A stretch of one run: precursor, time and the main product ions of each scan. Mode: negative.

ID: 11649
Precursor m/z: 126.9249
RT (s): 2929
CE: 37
# m/z, norm. int.
126.9053, 1000
//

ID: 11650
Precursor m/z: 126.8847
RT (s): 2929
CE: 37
# m/z, norm. int.
127.0515, 7
126.9053, 1000
//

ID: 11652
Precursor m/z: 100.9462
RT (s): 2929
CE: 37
# m/z, norm. int.
100.9463, 1000
84.9514, 40
//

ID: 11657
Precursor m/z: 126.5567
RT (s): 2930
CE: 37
# m/z, norm. int.
126.9053, 1000
//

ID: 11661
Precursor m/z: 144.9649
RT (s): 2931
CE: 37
# m/z, norm. int.
144.9651, 1000
91.2876, 16
70.9944, 38
70.9904, 53
56.8183, 18
50.1129, 15
//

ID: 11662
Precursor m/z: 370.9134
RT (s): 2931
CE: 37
# m/z, norm. int.
341.7943, 49
275.5125, 44
171.4480, 47
126.9055, 1000
117.9238, 45
65.1416, 48
//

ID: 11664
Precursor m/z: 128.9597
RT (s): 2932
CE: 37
# m/z, norm. int.
106.8083, 156
97.3828, 184
85.0296, 241
77.0847, 142
76.6835, 180
71.1066, 1000
63.7599, 152
//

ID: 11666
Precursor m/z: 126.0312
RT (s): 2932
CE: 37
# m/z, norm. int.
110.6899, 938
108.1231, 959
72.1794, 1000
57.4288, 930
52.8545, 870
//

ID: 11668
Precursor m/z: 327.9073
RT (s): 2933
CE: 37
# m/z, norm. int.
254.8185, 11
126.9053, 1000
//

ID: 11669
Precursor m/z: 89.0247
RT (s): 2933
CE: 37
# m/z, norm. int.
89.0247, 1000
86.3614, 163
85.3744, 154
84.1508, 145
72.3514, 191
72.3480, 208
68.5332, 147
59.6833, 138
//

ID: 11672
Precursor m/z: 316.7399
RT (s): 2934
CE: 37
# m/z, norm. int.
316.7403, 1000
170.5863, 28
129.9673, 30
126.9051, 247
79.7490, 29
72.6133, 50
60.2902, 25
58.5766, 25
52.2295, 26
//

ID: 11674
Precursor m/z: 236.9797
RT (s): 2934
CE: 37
# m/z, norm. int.
236.9802, 1000
162.7091, 111
115.4202, 107
98.9492, 249
71.0504, 116
//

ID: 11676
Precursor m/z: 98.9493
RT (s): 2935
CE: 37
# m/z, norm. int.
98.9493, 1000
82.9544, 42
//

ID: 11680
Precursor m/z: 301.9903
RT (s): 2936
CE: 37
# m/z, norm. int.
126.9053, 1000
102.0565, 40
100.9465, 112
70.9877, 56
//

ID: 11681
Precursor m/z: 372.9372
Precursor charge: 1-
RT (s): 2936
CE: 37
# m/z, norm. int.
135.4739, 13
126.9053, 1000
97.3899, 18
95.8330, 13
76.0337, 14
73.6424, 14
71.5000, 78
65.4807, 15
//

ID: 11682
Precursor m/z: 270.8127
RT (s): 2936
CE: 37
# m/z, norm. int.
270.8134, 17
126.9055, 1000
//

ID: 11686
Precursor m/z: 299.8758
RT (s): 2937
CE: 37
# m/z, norm. int.
127.5253, 23
126.9054, 529
123.8161, 22
98.9493, 1000
73.2752, 18
55.9593, 20
//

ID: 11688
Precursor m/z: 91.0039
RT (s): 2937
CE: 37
# m/z, norm. int.
88.9849, 500
73.5552, 552
72.3863, 1000
67.1311, 537
50.6430, 588
//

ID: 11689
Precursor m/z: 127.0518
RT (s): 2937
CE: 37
# m/z, norm. int.
127.0494, 7
126.9053, 1000
//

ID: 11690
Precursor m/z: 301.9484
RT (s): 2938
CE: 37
# m/z, norm. int.
286.2743, 13
205.8835, 12
126.9053, 1000
102.0562, 27
100.9464, 106
//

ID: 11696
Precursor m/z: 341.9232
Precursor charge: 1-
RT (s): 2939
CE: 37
# m/z, norm. int.
254.8183, 16
126.9053, 1000
71.1036, 14
//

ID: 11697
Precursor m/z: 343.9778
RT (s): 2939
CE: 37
# m/z, norm. int.
325.4008, 16
277.0907, 16
242.1233, 15
157.0552, 18
141.1215, 14
126.9056, 62
98.9493, 1000
//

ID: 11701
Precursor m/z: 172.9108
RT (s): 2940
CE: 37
# m/z, norm. int.
163.2483, 432
89.2899, 432
72.0091, 1000
61.3586, 384
54.7665, 436
//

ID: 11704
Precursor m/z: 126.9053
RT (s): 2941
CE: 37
# m/z, norm. int.
127.0479, 6
126.9053, 1000
//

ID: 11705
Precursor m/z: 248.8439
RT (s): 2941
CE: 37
# m/z, norm. int.
248.8437, 166
151.0374, 10
126.9053, 106
98.9492, 1000
//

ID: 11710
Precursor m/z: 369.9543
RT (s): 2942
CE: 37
# m/z, norm. int.
141.5756, 53
126.9055, 1000
117.1129, 51
115.1228, 42
66.6186, 49
51.1122, 40
//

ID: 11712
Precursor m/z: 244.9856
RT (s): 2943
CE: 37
# m/z, norm. int.
242.4761, 30
230.3001, 35
224.6639, 34
221.5103, 32
180.9900, 1000
104.7460, 27
82.5232, 28
64.5074, 30
51.1663, 26
//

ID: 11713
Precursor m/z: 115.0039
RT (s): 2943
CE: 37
# m/z, norm. int.
99.5311, 122
99.3788, 124
92.1705, 121
73.3271, 106
72.0322, 250
71.0140, 1000
//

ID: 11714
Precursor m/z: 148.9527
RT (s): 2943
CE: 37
# m/z, norm. int.
148.9530, 1000
79.9575, 294
75.3386, 57
71.5103, 66
68.6722, 53
59.5167, 60
//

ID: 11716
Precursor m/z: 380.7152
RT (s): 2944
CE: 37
# m/z, norm. int.
380.7160, 122
126.9054, 1000
//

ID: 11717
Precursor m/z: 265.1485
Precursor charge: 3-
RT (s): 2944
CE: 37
# m/z, norm. int.
731.0365, 23
726.2778, 20
648.4570, 19
545.9946, 22
449.5378, 16
367.9391, 18
336.8337, 19
276.3772, 19
265.1486, 1000
193.2573, 18
185.7669, 15
126.9051, 32
104.0359, 17
102.5120, 20
96.9603, 576
88.5592, 17
82.4073, 16
72.6078, 32
50.6557, 14
//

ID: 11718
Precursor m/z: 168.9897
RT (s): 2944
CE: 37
# m/z, norm. int.
168.9901, 1000
123.5880, 107
112.6177, 108
71.8459, 100
65.8333, 100
63.7737, 108
59.1580, 101
54.6654, 116
50.3448, 117
//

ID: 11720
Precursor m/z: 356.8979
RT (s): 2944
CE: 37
# m/z, norm. int.
126.9053, 1000
//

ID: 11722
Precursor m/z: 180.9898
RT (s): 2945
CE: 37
# m/z, norm. int.
180.9900, 1000
160.9191, 181
153.0994, 144
137.8620, 170
136.8731, 161
126.1011, 191
116.0382, 145
111.8462, 185
106.1340, 160
106.0514, 148
104.9372, 161
101.1164, 155
87.8651, 150
78.9311, 161
77.9432, 178
63.0042, 147
62.8887, 131
60.0693, 158
59.9947, 141
50.0019, 162
//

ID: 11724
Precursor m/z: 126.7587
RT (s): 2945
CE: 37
# m/z, norm. int.
126.9054, 1000
//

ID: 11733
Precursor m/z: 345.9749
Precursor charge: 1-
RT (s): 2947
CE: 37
# m/z, norm. int.
115.9391, 37
100.9464, 1000
75.7105, 44
71.7963, 46
69.5258, 37
//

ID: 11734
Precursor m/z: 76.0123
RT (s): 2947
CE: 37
# m/z, norm. int.
76.0123, 1000
//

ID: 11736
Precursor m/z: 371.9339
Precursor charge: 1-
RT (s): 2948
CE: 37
# m/z, norm. int.
126.9053, 1000
71.2537, 10
//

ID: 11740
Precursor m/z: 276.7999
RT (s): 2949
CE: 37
# m/z, norm. int.
276.8002, 929
126.9053, 1000
109.0242, 13
106.9670, 14
//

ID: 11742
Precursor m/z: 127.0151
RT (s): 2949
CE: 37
# m/z, norm. int.
127.0497, 6
126.9054, 1000
//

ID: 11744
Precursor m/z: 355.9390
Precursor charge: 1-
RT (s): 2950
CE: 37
# m/z, norm. int.
126.9054, 1000
71.2494, 10
71.2459, 39
//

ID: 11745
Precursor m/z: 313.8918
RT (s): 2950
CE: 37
# m/z, norm. int.
256.8932, 25
219.1817, 24
126.9054, 416
98.9494, 1000
82.9547, 24
72.9468, 31
//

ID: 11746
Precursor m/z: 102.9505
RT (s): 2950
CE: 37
# m/z, norm. int.
102.9506, 1000
95.3653, 46
92.8901, 43
52.5788, 48
50.6944, 43
//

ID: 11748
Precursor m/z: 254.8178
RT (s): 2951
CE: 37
# m/z, norm. int.
254.8182, 107
126.9054, 1000
//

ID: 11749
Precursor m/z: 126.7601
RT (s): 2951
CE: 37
# m/z, norm. int.
127.0494, 6
126.9053, 1000
//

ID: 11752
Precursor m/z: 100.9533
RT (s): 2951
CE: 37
# m/z, norm. int.
84.9514, 1000
//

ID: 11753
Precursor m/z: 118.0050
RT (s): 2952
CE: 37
# m/z, norm. int.
118.0051, 1000
89.4479, 72
84.4077, 70
71.4800, 270
70.6163, 70
53.6707, 77
//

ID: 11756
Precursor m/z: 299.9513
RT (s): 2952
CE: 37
# m/z, norm. int.
126.9052, 83
98.9493, 1000
82.9544, 19
//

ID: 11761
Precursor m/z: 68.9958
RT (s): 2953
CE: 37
# m/z, norm. int.
68.9960, 1000
55.8827, 62
//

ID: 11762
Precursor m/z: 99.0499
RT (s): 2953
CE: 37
# m/z, norm. int.
82.9543, 1000
//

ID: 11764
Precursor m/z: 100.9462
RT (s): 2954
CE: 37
# m/z, norm. int.
100.9464, 1000
84.9514, 48
//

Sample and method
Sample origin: Mus musculus
Mass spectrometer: Thermo Q Exactive Plus Orbitrap
Preparation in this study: Hepatocytes extracted on dry ice with 80:20 methanol:water, dried, reconstituted in acetonitrile:methanol:water; mixed mode HILICpak VT50 2D column, Q Exactive Plus, negative ESI, full MS 65-975 m/z.
Study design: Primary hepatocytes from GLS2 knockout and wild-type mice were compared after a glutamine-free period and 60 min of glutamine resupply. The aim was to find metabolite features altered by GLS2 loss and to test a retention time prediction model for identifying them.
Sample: genotype: GLS2 knockout; treatment: 5 mM glutamine resupply after glutamine-free medium; time: 60 min after glutamine; material: primary hepatocytes
Dataset: GLS2KO vs WT mouse hepatocytes
Accession: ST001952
